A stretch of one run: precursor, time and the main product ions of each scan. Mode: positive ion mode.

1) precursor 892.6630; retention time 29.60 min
[58.052, 13]
[89.065, 14]
[98.120, 13]
[109.090, 15]
[111.117, 15]
[134.099, 15]
[261.130, 16]
[270.027, 13]
[273.189, 16]
[285.285, 12]
[309.186, 48]
[312.078, 16]
[329.337, 12]
[357.134, 20]
[357.267, 13]
[391.203, 14]
[397.226, 15]
[413.179, 12]
[453.387, 12]
[499.253, 14]
[503.226, 13]
[505.372, 22]
[506.370, 17]
[507.419, 16]
[553.406, 12]
[563.010, 16]
[571.339, 16]
[574.362, 12]
[581.201, 14]
[681.418, 14]
[726.191, 16]
[760.477, 24]
[876.630, 100]
[877.633, 89]
[877.938, 13]
[878.637, 31]

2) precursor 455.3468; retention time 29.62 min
[101.069, 2]
[117.088, 3]
[121.101, 2]
[131.064, 2]
[133.084, 16]
[265.160, 5]
[273.027, 62]
[274.026, 7]
[283.173, 3]
[285.279, 8]
[305.238, 2]
[306.239, 2]
[309.187, 4]
[314.053, 7]
[327.201, 4]
[329.301, 2]
[340.708, 2]
[347.311, 2]
[353.212, 2]
[371.222, 3]
[377.208, 2]
[413.183, 100]
[414.192, 33]
[415.239, 5]
[415.381, 2]
[437.239, 2]
[452.520, 4]
[453.315, 5]
[453.520, 17]

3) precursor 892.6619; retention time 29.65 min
[89.051, 14]
[90.056, 26]
[97.105, 10]
[111.112, 15]
[123.128, 10]
[133.085, 100]
[134.086, 10]
[135.110, 13]
[141.181, 13]
[283.166, 23]
[286.274, 23]
[307.204, 14]
[320.078, 10]
[337.308, 11]
[355.251, 10]
[357.250, 14]
[397.297, 13]
[440.933, 10]
[444.835, 12]
[449.098, 13]
[457.319, 10]
[494.171, 12]
[505.363, 10]
[529.326, 12]
[551.115, 10]
[565.835, 10]
[570.412, 12]
[619.393, 13]
[683.446, 13]
[760.476, 13]
[875.069, 11]
[876.628, 76]
[876.862, 15]
[877.633, 89]
[878.664, 29]
[892.653, 36]

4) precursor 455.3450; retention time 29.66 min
[97.098, 2]
[117.079, 2]
[119.080, 1]
[131.065, 3]
[133.085, 18]
[273.029, 56]
[274.035, 9]
[275.031, 2]
[285.273, 5]
[305.245, 3]
[309.190, 4]
[311.206, 2]
[314.057, 4]
[327.192, 4]
[329.297, 1]
[330.309, 1]
[340.204, 2]
[353.205, 2]
[369.302, 2]
[371.233, 3]
[413.183, 100]
[414.190, 30]
[415.241, 6]
[416.271, 2]
[421.244, 2]
[431.198, 2]
[452.506, 5]
[453.322, 2]
[453.516, 13]

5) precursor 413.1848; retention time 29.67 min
[96.084, 1]
[97.053, 1]
[107.024, 2]
[107.074, 1]
[109.098, 4]
[123.114, 2]
[160.036, 1]
[177.026, 1]
[251.237, 1]
[273.027, 100]
[274.031, 12]
[276.065, 1]
[291.079, 2]
[291.268, 2]
[295.283, 2]
[303.213, 2]
[310.277, 1]
[314.056, 9]
[318.218, 2]
[335.299, 1]
[351.270, 2]
[355.221, 1]
[357.152, 1]
[359.248, 1]
[361.253, 1]
[361.342, 1]
[363.311, 1]
[367.291, 2]
[378.390, 1]
[379.254, 1]
[396.406, 7]
[397.290, 2]
[397.419, 1]
[398.456, 2]
[411.357, 5]
[413.187, 84]

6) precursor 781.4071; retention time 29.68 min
[107.090, 3]
[108.080, 3]
[153.070, 3]
[251.046, 100]
[252.050, 20]
[253.042, 4]
[290.255, 3]
[291.220, 3]
[292.067, 8]
[295.761, 3]
[307.258, 8]
[308.268, 3]
[309.203, 3]
[311.090, 5]
[328.168, 3]
[368.257, 3]
[381.325, 3]
[391.201, 59]
[392.220, 11]
[393.298, 24]
[394.299, 12]
[395.263, 7]
[413.189, 5]
[413.332, 5]
[455.337, 3]
[628.358, 3]
[655.317, 3]
[656.317, 5]
[672.434, 3]
[709.422, 3]
[731.512, 3]
[749.472, 3]
[758.945, 3]
[763.534, 3]
[766.373, 3]
[767.106, 3]

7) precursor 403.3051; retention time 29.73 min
[98.101, 27]
[109.100, 66]
[111.001, 40]
[115.066, 24]
[121.023, 27]
[122.026, 34]
[127.111, 37]
[130.037, 19]
[132.835, 13]
[136.033, 40]
[139.033, 44]
[147.107, 28]
[149.057, 30]
[171.135, 82]
[172.148, 29]
[274.080, 24]
[275.195, 31]
[277.212, 88]
[278.235, 56]
[283.273, 33]
[285.158, 32]
[291.220, 19]
[293.889, 33]
[296.302, 28]
[299.344, 23]
[346.196, 24]
[347.292, 20]
[365.295, 18]
[374.239, 26]
[385.300, 24]
[388.348, 28]
[390.234, 38]
[400.227, 15]
[401.014, 14]
[401.232, 53]
[401.370, 100]

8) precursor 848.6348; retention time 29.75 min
[111.048, 1]
[117.097, 2]
[133.087, 8]
[175.088, 1]
[285.269, 2]
[286.288, 1]
[309.189, 2]
[329.293, 2]
[330.304, 2]
[353.219, 2]
[354.221, 3]
[356.150, 1]
[371.228, 1]
[373.184, 2]
[398.249, 1]
[415.264, 2]
[461.371, 2]
[503.300, 2]
[505.390, 1]
[550.439, 2]
[568.421, 1]
[635.391, 2]
[636.377, 2]
[692.539, 1]
[744.571, 1]
[788.627, 1]
[831.598, 11]
[832.602, 52]
[833.598, 17]
[834.610, 2]
[844.497, 1]
[844.687, 1]
[844.817, 2]
[845.163, 1]
[845.863, 1]
[848.627, 100]

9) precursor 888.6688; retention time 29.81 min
[107.867, 32]
[110.100, 38]
[113.129, 34]
[285.222, 49]
[302.224, 52]
[331.247, 31]
[333.244, 33]
[379.299, 29]
[397.249, 35]
[398.223, 38]
[399.332, 35]
[414.194, 35]
[414.315, 38]
[453.053, 31]
[456.178, 42]
[462.238, 37]
[470.206, 34]
[479.286, 31]
[483.349, 100]
[488.347, 29]
[497.259, 31]
[499.328, 93]
[501.379, 68]
[502.328, 28]
[525.388, 29]
[537.327, 32]
[581.260, 29]
[582.413, 29]
[602.483, 30]
[707.279, 46]
[770.583, 33]
[775.401, 35]
[842.240, 32]
[872.655, 56]
[873.588, 47]
[875.642, 29]

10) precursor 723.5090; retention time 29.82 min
[93.065, 11]
[95.083, 22]
[107.087, 10]
[109.099, 24]
[133.085, 15]
[275.280, 10]
[291.216, 18]
[295.695, 18]
[296.193, 9]
[299.723, 13]
[307.259, 10]
[309.200, 10]
[327.203, 10]
[331.232, 11]
[333.198, 17]
[337.307, 19]
[341.339, 12]
[353.209, 15]
[364.311, 9]
[376.308, 12]
[379.223, 10]
[381.336, 22]
[413.181, 100]
[414.185, 11]
[425.358, 17]
[533.448, 14]
[536.464, 11]
[537.490, 40]
[703.591, 22]
[704.587, 16]
[705.480, 18]
[705.604, 10]
[714.988, 16]
[715.495, 18]
[720.596, 10]
[721.484, 33]

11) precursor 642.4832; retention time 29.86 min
[103.037, 17]
[104.038, 3]
[111.040, 5]
[111.105, 3]
[117.095, 2]
[130.034, 3]
[133.088, 4]
[269.210, 2]
[279.148, 5]
[285.280, 13]
[286.273, 3]
[295.169, 2]
[301.124, 2]
[327.205, 2]
[329.303, 20]
[330.199, 2]
[330.309, 3]
[349.281, 5]
[374.328, 3]
[383.231, 3]
[413.181, 2]
[423.302, 3]
[429.231, 15]
[447.361, 2]
[458.301, 2]
[537.387, 2]
[564.391, 3]
[580.462, 2]
[607.415, 2]
[625.443, 29]
[626.451, 12]
[627.447, 5]
[629.450, 5]
[639.504, 2]
[640.538, 6]
[642.477, 100]

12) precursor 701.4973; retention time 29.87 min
[95.079, 48]
[109.101, 60]
[133.083, 53]
[251.049, 53]
[262.201, 22]
[275.266, 35]
[287.168, 18]
[293.285, 35]
[295.688, 44]
[296.207, 24]
[309.223, 32]
[311.209, 30]
[315.279, 20]
[316.111, 18]
[337.313, 45]
[353.211, 24]
[369.241, 19]
[375.786, 19]
[381.334, 40]
[391.199, 40]
[397.243, 24]
[413.202, 20]
[425.356, 36]
[441.256, 21]
[441.827, 20]
[569.349, 20]
[569.838, 20]
[601.469, 24]
[636.536, 20]
[645.479, 20]
[692.973, 34]
[693.459, 34]
[693.987, 18]
[696.434, 18]
[699.470, 29]
[701.493, 100]

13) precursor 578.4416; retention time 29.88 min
[113.064, 16]
[117.092, 81]
[118.092, 12]
[175.133, 22]
[251.174, 13]
[262.195, 13]
[265.201, 22]
[270.269, 19]
[291.221, 86]
[307.284, 12]
[309.233, 17]
[313.200, 12]
[338.278, 12]
[340.164, 15]
[349.260, 37]
[364.411, 12]
[367.273, 28]
[394.285, 12]
[407.298, 100]
[409.332, 18]
[464.975, 15]
[465.344, 19]
[466.335, 33]
[479.123, 13]
[483.357, 28]
[489.293, 14]
[501.370, 15]
[505.327, 16]
[543.386, 13]
[575.445, 23]
[576.416, 37]

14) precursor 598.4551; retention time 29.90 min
[97.066, 3]
[103.037, 64]
[104.043, 3]
[105.045, 3]
[117.092, 3]
[130.047, 3]
[279.139, 5]
[285.279, 16]
[286.283, 4]
[297.145, 6]
[312.321, 3]
[323.164, 5]
[324.158, 2]
[327.203, 3]
[329.300, 21]
[330.301, 8]
[335.250, 3]
[337.067, 3]
[339.205, 12]
[341.206, 3]
[343.285, 6]
[373.348, 3]
[385.205, 47]
[386.223, 4]
[411.267, 3]
[415.253, 3]
[523.407, 8]
[535.422, 6]
[564.383, 4]
[581.422, 77]
[582.425, 18]
[583.438, 12]
[595.390, 10]
[596.384, 14]
[596.563, 5]
[598.453, 100]

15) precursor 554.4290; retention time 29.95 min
[95.081, 6]
[103.042, 83]
[104.044, 6]
[117.086, 8]
[279.163, 5]
[285.277, 56]
[286.279, 11]
[295.171, 48]
[296.183, 10]
[297.198, 5]
[313.182, 13]
[323.180, 13]
[324.181, 5]
[329.301, 55]
[330.306, 5]
[340.357, 7]
[341.177, 75]
[341.339, 5]
[342.185, 14]
[343.194, 6]
[354.371, 5]
[357.165, 6]
[382.406, 5]
[391.343, 4]
[433.341, 5]
[435.370, 8]
[479.387, 9]
[491.384, 8]
[492.388, 8]
[537.396, 100]
[538.398, 38]
[539.422, 22]
[551.423, 5]
[551.605, 14]
[552.393, 7]
[552.594, 23]

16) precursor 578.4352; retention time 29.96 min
[109.100, 11]
[115.071, 20]
[117.092, 91]
[119.074, 9]
[284.141, 9]
[286.342, 9]
[287.199, 10]
[291.220, 100]
[292.212, 11]
[296.145, 22]
[297.131, 13]
[310.228, 9]
[349.255, 46]
[367.269, 18]
[368.263, 10]
[389.253, 10]
[407.295, 56]
[408.309, 19]
[425.318, 19]
[440.314, 11]
[465.339, 40]
[466.347, 10]
[483.345, 15]
[487.281, 14]
[492.134, 9]
[523.390, 11]
[540.411, 13]
[541.394, 10]
[545.361, 9]
[575.366, 19]
[576.364, 22]
[576.564, 11]

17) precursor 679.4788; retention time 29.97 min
[95.082, 25]
[109.099, 46]
[115.072, 19]
[133.085, 44]
[262.188, 17]
[265.171, 25]
[293.278, 38]
[296.195, 21]
[309.185, 44]
[335.156, 49]
[337.309, 34]
[353.221, 42]
[376.190, 23]
[381.332, 34]
[391.210, 17]
[395.315, 19]
[425.362, 18]
[447.271, 57]
[465.289, 36]
[466.288, 19]
[469.387, 19]
[487.313, 22]
[495.424, 22]
[537.479, 23]
[546.833, 28]
[547.337, 21]
[567.358, 17]
[591.355, 17]
[601.464, 18]
[635.388, 18]
[643.377, 19]
[661.393, 100]
[662.418, 21]
[663.446, 41]
[670.967, 40]
[677.477, 24]

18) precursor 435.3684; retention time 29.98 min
[95.049, 15]
[108.030, 12]
[113.020, 14]
[124.083, 10]
[128.059, 15]
[152.059, 23]
[169.062, 10]
[251.055, 100]
[252.039, 16]
[267.095, 10]
[268.275, 10]
[276.161, 13]
[277.208, 13]
[285.124, 10]
[310.309, 13]
[311.287, 13]
[316.987, 13]
[321.186, 11]
[327.292, 11]
[340.292, 11]
[345.165, 11]
[356.141, 14]
[363.276, 12]
[374.266, 13]
[375.225, 11]
[381.379, 18]
[387.258, 15]
[391.203, 13]
[392.281, 10]
[393.301, 13]
[397.265, 10]
[399.317, 15]
[417.199, 11]
[427.098, 12]
[433.269, 16]
[433.444, 13]

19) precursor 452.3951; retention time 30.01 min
[105.072, 5]
[107.075, 4]
[117.095, 4]
[118.087, 3]
[121.136, 3]
[123.110, 5]
[124.084, 3]
[131.081, 3]
[149.016, 3]
[239.150, 7]
[263.228, 3]
[273.024, 25]
[274.025, 5]
[279.219, 2]
[283.174, 3]
[291.034, 3]
[301.274, 42]
[302.280, 3]
[310.164, 4]
[317.233, 2]
[359.313, 7]
[360.321, 3]
[377.341, 5]
[406.296, 3]
[407.321, 6]
[413.182, 100]
[414.183, 19]
[415.271, 3]
[416.281, 2]
[419.239, 3]
[425.293, 4]
[432.333, 3]
[435.370, 15]
[436.353, 9]
[437.314, 4]
[450.327, 7]

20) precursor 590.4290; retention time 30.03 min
[101.055, 13]
[111.043, 16]
[129.055, 6]
[283.164, 3]
[287.236, 3]
[301.197, 32]
[302.210, 5]
[308.294, 5]
[310.227, 4]
[311.184, 4]
[320.261, 3]
[327.329, 4]
[332.257, 3]
[341.267, 100]
[342.266, 33]
[343.278, 4]
[359.290, 6]
[360.277, 4]
[387.310, 3]
[405.341, 7]
[423.337, 3]
[427.307, 3]
[429.243, 52]
[430.255, 11]
[451.311, 4]
[487.332, 8]
[488.339, 5]
[492.408, 3]
[539.424, 3]
[555.394, 21]
[556.404, 12]
[557.410, 4]
[571.394, 3]
[573.390, 20]
[574.413, 4]
[588.521, 9]

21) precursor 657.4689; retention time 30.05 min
[95.081, 49]
[103.034, 33]
[107.070, 26]
[109.104, 56]
[121.101, 29]
[265.165, 50]
[270.705, 53]
[271.212, 46]
[275.272, 42]
[287.193, 25]
[291.214, 27]
[292.718, 30]
[293.260, 40]
[295.686, 77]
[296.199, 33]
[309.185, 64]
[311.291, 33]
[317.708, 30]
[337.312, 47]
[338.311, 28]
[353.214, 68]
[371.227, 39]
[379.286, 32]
[381.326, 70]
[397.242, 50]
[397.788, 38]
[425.338, 32]
[459.273, 48]
[524.821, 46]
[525.311, 49]
[557.420, 33]
[635.375, 26]
[641.452, 29]
[648.415, 33]
[655.428, 35]
[657.463, 100]

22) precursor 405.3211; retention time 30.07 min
[94.059, 8]
[103.033, 15]
[106.056, 8]
[111.016, 8]
[121.093, 10]
[123.111, 9]
[129.090, 7]
[140.001, 9]
[153.072, 15]
[156.998, 7]
[195.132, 10]
[251.046, 100]
[266.000, 6]
[273.183, 9]
[274.217, 7]
[278.217, 6]
[279.227, 6]
[280.271, 7]
[299.093, 10]
[303.315, 8]
[335.132, 7]
[337.158, 6]
[353.257, 7]
[361.276, 9]
[364.174, 6]
[369.290, 7]
[370.328, 6]
[374.228, 8]
[387.284, 7]
[388.357, 8]
[390.288, 7]
[390.398, 8]
[391.198, 15]
[401.104, 5]
[403.269, 14]
[405.320, 23]

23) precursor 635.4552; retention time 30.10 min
[95.083, 11]
[105.065, 8]
[109.102, 18]
[130.037, 9]
[133.091, 8]
[280.229, 6]
[296.184, 7]
[307.244, 6]
[309.176, 10]
[310.188, 5]
[311.308, 6]
[327.198, 9]
[337.127, 7]
[337.310, 8]
[353.217, 6]
[380.326, 31]
[381.338, 15]
[383.281, 5]
[397.239, 7]
[425.345, 10]
[435.394, 5]
[459.277, 7]
[469.372, 7]
[493.385, 100]
[494.395, 33]
[495.424, 22]
[502.813, 7]
[590.383, 5]
[591.341, 6]
[604.391, 5]
[605.376, 5]
[616.386, 15]
[617.417, 11]
[619.402, 8]
[632.375, 6]
[633.433, 16]

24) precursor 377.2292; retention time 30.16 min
[93.062, 10]
[95.084, 11]
[100.087, 5]
[102.087, 5]
[134.061, 8]
[138.089, 8]
[147.109, 10]
[156.136, 100]
[157.136, 14]
[204.117, 8]
[243.761, 5]
[262.146, 6]
[266.258, 4]
[267.231, 8]
[283.194, 9]
[299.216, 13]
[321.270, 8]
[322.217, 7]
[322.999, 5]
[328.267, 9]
[333.207, 11]
[333.297, 9]
[335.176, 5]
[336.249, 6]
[337.177, 12]
[339.273, 13]
[341.185, 10]
[341.271, 8]
[343.270, 10]
[349.306, 8]
[358.329, 11]
[359.215, 7]
[360.298, 5]
[361.304, 7]
[362.410, 6]
[375.296, 9]

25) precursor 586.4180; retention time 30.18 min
[95.073, 2]
[99.041, 2]
[109.093, 3]
[133.082, 6]
[135.084, 4]
[271.248, 2]
[283.261, 100]
[284.263, 19]
[285.257, 4]
[290.173, 3]
[291.233, 3]
[297.329, 2]
[299.264, 15]
[309.189, 5]
[327.284, 11]
[353.387, 2]
[371.232, 13]
[397.419, 2]
[413.193, 4]
[424.445, 2]
[438.456, 3]
[459.289, 4]
[508.526, 3]
[521.571, 2]
[551.495, 12]
[552.500, 7]
[553.380, 3]
[566.431, 2]
[567.436, 5]
[568.445, 2]
[569.351, 3]
[570.421, 3]
[571.373, 3]
[583.578, 11]
[584.487, 8]
[584.564, 9]

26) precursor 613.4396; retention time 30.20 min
[95.081, 99]
[101.052, 32]
[109.102, 44]
[111.111, 23]
[117.085, 79]
[131.068, 52]
[133.089, 65]
[274.187, 24]
[275.272, 42]
[283.259, 30]
[287.684, 25]
[309.188, 67]
[335.283, 24]
[337.305, 47]
[338.304, 21]
[353.210, 26]
[355.080, 58]
[356.080, 100]
[357.063, 95]
[358.067, 25]
[359.066, 24]
[371.233, 50]
[381.332, 75]
[415.262, 61]
[469.386, 22]
[472.777, 22]
[479.319, 26]
[480.796, 47]
[513.409, 22]
[559.461, 25]
[580.371, 23]
[597.448, 77]
[598.454, 23]
[608.378, 28]
[611.170, 45]
[611.363, 21]

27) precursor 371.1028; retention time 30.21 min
[97.059, 6]
[99.089, 5]
[101.065, 7]
[103.053, 7]
[105.062, 11]
[106.080, 62]
[111.131, 6]
[116.051, 6]
[130.032, 8]
[156.074, 6]
[266.989, 20]
[268.972, 11]
[269.990, 7]
[271.995, 7]
[283.035, 6]
[285.006, 50]
[285.997, 11]
[287.001, 12]
[299.059, 8]
[310.308, 6]
[311.299, 32]
[317.297, 7]
[322.286, 6]
[324.347, 8]
[326.041, 7]
[328.024, 6]
[335.308, 8]
[337.195, 6]
[353.301, 7]
[354.305, 11]
[355.065, 77]
[356.062, 19]
[357.081, 19]
[368.418, 40]
[369.289, 82]
[369.428, 100]

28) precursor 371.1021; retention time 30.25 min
[103.088, 10]
[105.073, 3]
[106.085, 100]
[107.090, 4]
[250.989, 3]
[266.996, 13]
[267.987, 7]
[268.985, 11]
[269.975, 5]
[270.967, 3]
[277.244, 4]
[281.044, 7]
[283.036, 5]
[285.007, 35]
[286.005, 3]
[287.025, 4]
[288.280, 5]
[289.279, 3]
[299.069, 4]
[300.154, 3]
[311.296, 36]
[314.216, 3]
[324.323, 6]
[327.268, 3]
[335.294, 6]
[337.247, 7]
[338.296, 6]
[352.356, 4]
[354.323, 4]
[355.066, 33]
[356.077, 12]
[356.275, 4]
[357.082, 5]
[368.415, 13]
[369.294, 28]
[369.416, 65]

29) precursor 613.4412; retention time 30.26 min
[95.077, 87]
[109.100, 71]
[117.092, 47]
[131.067, 29]
[133.087, 100]
[265.155, 39]
[275.271, 47]
[293.281, 63]
[299.066, 32]
[301.067, 30]
[309.193, 78]
[337.311, 64]
[353.223, 34]
[355.065, 100]
[356.070, 82]
[357.073, 89]
[358.078, 40]
[381.330, 77]
[397.240, 51]
[407.341, 26]
[415.256, 74]
[441.277, 24]
[459.286, 36]
[469.385, 26]
[485.296, 28]
[503.322, 28]
[504.288, 26]
[513.399, 34]
[547.325, 31]
[557.431, 45]
[564.349, 28]
[591.346, 26]
[598.452, 34]
[599.458, 28]
[604.928, 36]
[608.388, 27]

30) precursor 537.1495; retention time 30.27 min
[93.072, 6]
[95.080, 8]
[105.069, 5]
[121.104, 6]
[133.097, 6]
[255.223, 11]
[265.021, 9]
[266.161, 5]
[268.304, 8]
[268.989, 9]
[270.314, 14]
[285.006, 10]
[296.342, 6]
[297.079, 7]
[298.341, 9]
[299.063, 7]
[299.343, 9]
[308.031, 5]
[326.023, 6]
[327.197, 27]
[341.012, 7]
[355.068, 100]
[356.069, 25]
[357.065, 19]
[358.091, 6]
[371.094, 36]
[372.103, 8]
[373.091, 18]
[453.433, 5]
[463.270, 6]
[505.309, 5]
[521.394, 7]
[534.334, 5]
[534.485, 8]
[535.322, 16]
[535.436, 11]

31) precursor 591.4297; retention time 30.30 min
[91.048, 8]
[93.063, 7]
[95.078, 22]
[101.053, 20]
[109.102, 19]
[111.044, 11]
[123.076, 8]
[129.060, 8]
[133.085, 28]
[275.274, 16]
[283.169, 9]
[293.289, 6]
[301.201, 24]
[309.189, 11]
[310.315, 14]
[337.313, 15]
[341.268, 100]
[342.262, 26]
[359.280, 8]
[381.329, 7]
[397.244, 8]
[422.351, 6]
[425.358, 7]
[427.346, 7]
[429.243, 39]
[430.252, 10]
[450.272, 8]
[469.391, 7]
[492.565, 8]
[508.528, 6]
[555.387, 41]
[556.369, 8]
[557.378, 6]
[573.384, 12]
[574.393, 10]
[589.435, 20]

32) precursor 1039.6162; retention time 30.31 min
[282.090, 3]
[293.274, 4]
[300.133, 6]
[318.141, 6]
[328.189, 3]
[329.183, 3]
[330.177, 4]
[337.172, 4]
[354.174, 4]
[355.170, 4]
[357.132, 3]
[366.350, 4]
[389.227, 5]
[390.230, 3]
[399.195, 6]
[407.227, 3]
[417.212, 5]
[418.210, 9]
[435.226, 5]
[440.317, 4]
[447.202, 4]
[458.331, 7]
[465.207, 8]
[483.226, 4]
[519.254, 3]
[527.344, 7]
[536.280, 7]
[564.279, 8]
[565.283, 6]
[582.291, 100]
[583.300, 27]
[602.310, 3]
[656.411, 4]
[674.397, 4]
[1022.678, 9]
[1023.686, 4]

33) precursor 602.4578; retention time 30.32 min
[91.050, 11]
[93.071, 11]
[97.096, 16]
[109.100, 10]
[115.072, 13]
[117.085, 13]
[163.118, 11]
[255.207, 11]
[267.156, 47]
[271.222, 14]
[291.217, 19]
[296.319, 12]
[301.242, 13]
[305.235, 18]
[307.259, 57]
[309.218, 11]
[310.222, 13]
[311.179, 42]
[311.278, 13]
[312.190, 12]
[325.198, 12]
[326.197, 11]
[335.254, 46]
[347.247, 14]
[393.306, 19]
[411.336, 12]
[441.303, 12]
[455.334, 14]
[547.376, 17]
[583.436, 17]
[584.468, 13]
[585.432, 100]
[586.446, 24]
[599.566, 13]
[600.492, 30]
[602.455, 82]

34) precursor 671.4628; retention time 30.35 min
[105.075, 10]
[109.100, 10]
[133.081, 22]
[265.145, 8]
[267.201, 8]
[285.272, 11]
[289.232, 7]
[291.205, 7]
[295.680, 12]
[309.189, 17]
[313.310, 15]
[327.205, 11]
[329.300, 24]
[337.253, 7]
[353.211, 18]
[357.148, 30]
[357.322, 11]
[358.137, 16]
[359.155, 7]
[363.218, 7]
[364.299, 7]
[371.217, 14]
[373.327, 11]
[397.246, 11]
[433.261, 7]
[441.275, 9]
[459.285, 9]
[460.284, 7]
[465.337, 9]
[467.353, 9]
[621.456, 7]
[655.498, 100]
[656.499, 41]
[657.515, 10]
[669.519, 7]
[671.469, 14]

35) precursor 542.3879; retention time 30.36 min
[91.048, 4]
[95.086, 3]
[101.056, 5]
[105.068, 8]
[109.029, 2]
[283.260, 100]
[284.263, 24]
[290.275, 7]
[291.233, 3]
[292.078, 4]
[297.092, 2]
[298.346, 3]
[301.051, 3]
[327.214, 7]
[329.293, 2]
[353.207, 3]
[357.045, 5]
[368.230, 3]
[397.239, 3]
[398.340, 2]
[402.958, 2]
[415.035, 4]
[418.999, 9]
[421.005, 3]
[448.096, 3]
[489.056, 9]
[490.064, 4]
[509.411, 3]
[510.343, 4]
[523.403, 4]
[526.392, 3]
[527.400, 3]
[539.399, 4]
[539.593, 36]
[540.413, 11]
[540.591, 22]

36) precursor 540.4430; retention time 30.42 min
[101.061, 2]
[111.114, 1]
[133.086, 12]
[177.114, 1]
[283.173, 5]
[283.260, 4]
[285.278, 14]
[286.278, 3]
[309.189, 3]
[327.199, 41]
[328.203, 5]
[329.303, 17]
[330.304, 4]
[391.334, 2]
[418.989, 2]
[435.365, 5]
[436.367, 1]
[479.387, 5]
[480.392, 2]
[523.418, 100]
[524.420, 29]
[525.422, 6]
[526.424, 1]
[537.574, 4]
[538.588, 25]
[540.441, 16]

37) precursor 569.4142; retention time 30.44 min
[95.084, 37]
[103.059, 10]
[109.096, 21]
[111.113, 9]
[123.117, 11]
[133.092, 29]
[135.109, 9]
[265.160, 10]
[275.269, 16]
[283.178, 8]
[293.283, 16]
[297.334, 8]
[303.212, 9]
[309.195, 8]
[327.196, 12]
[337.310, 35]
[353.217, 13]
[357.141, 26]
[358.145, 8]
[371.229, 29]
[372.229, 16]
[381.330, 9]
[424.318, 10]
[425.380, 9]
[428.749, 9]
[458.289, 9]
[485.285, 12]
[503.302, 14]
[505.322, 11]
[525.322, 9]
[552.471, 11]
[553.449, 16]
[564.342, 13]
[566.617, 100]
[567.353, 11]
[567.619, 100]

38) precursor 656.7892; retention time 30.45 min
[95.083, 38]
[107.084, 25]
[109.099, 74]
[117.094, 26]
[133.084, 100]
[265.160, 43]
[274.176, 20]
[275.270, 39]
[293.280, 39]
[295.681, 28]
[309.193, 53]
[311.238, 18]
[313.307, 38]
[319.762, 26]
[320.267, 18]
[323.250, 31]
[327.202, 33]
[331.750, 19]
[337.306, 41]
[341.774, 28]
[353.224, 33]
[355.247, 18]
[357.335, 80]
[364.284, 27]
[371.224, 21]
[381.333, 31]
[397.242, 51]
[441.271, 31]
[459.285, 37]
[485.297, 21]
[524.824, 24]
[557.438, 20]
[639.517, 20]
[648.941, 20]
[649.458, 25]
[654.476, 22]

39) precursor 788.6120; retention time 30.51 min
[95.079, 5]
[111.041, 8]
[129.053, 10]
[289.226, 4]
[291.215, 7]
[301.203, 5]
[311.294, 4]
[327.259, 3]
[341.271, 21]
[347.278, 4]
[369.388, 5]
[387.249, 5]
[415.234, 8]
[416.259, 4]
[429.244, 13]
[461.367, 4]
[541.367, 6]
[543.275, 6]
[555.380, 7]
[556.388, 8]
[557.292, 3]
[557.644, 4]
[559.378, 5]
[627.399, 3]
[629.362, 17]
[630.353, 8]
[688.411, 3]
[701.444, 6]
[755.489, 9]
[756.517, 12]
[771.606, 8]
[772.585, 8]
[773.515, 16]
[774.519, 6]
[775.545, 16]
[788.607, 100]

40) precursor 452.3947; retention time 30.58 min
[89.056, 2]
[97.096, 1]
[107.082, 1]
[111.119, 1]
[117.086, 2]
[133.084, 20]
[134.088, 2]
[239.152, 1]
[285.275, 10]
[286.288, 1]
[329.302, 6]
[347.311, 2]
[391.339, 7]
[392.339, 1]
[435.366, 100]
[436.370, 22]
[437.371, 4]

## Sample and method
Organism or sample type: Paracoccus homiensis
Acquired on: micrOTOF-Q II
Study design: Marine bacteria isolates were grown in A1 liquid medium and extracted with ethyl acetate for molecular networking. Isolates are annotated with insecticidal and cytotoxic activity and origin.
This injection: material: bacterial culture extract; medium: A1 liquid medium; insecticidal activity class: C; method: C18 reverse phase, ESI positive, micrOTOF-Q II; extract: ethyl acetate
Project: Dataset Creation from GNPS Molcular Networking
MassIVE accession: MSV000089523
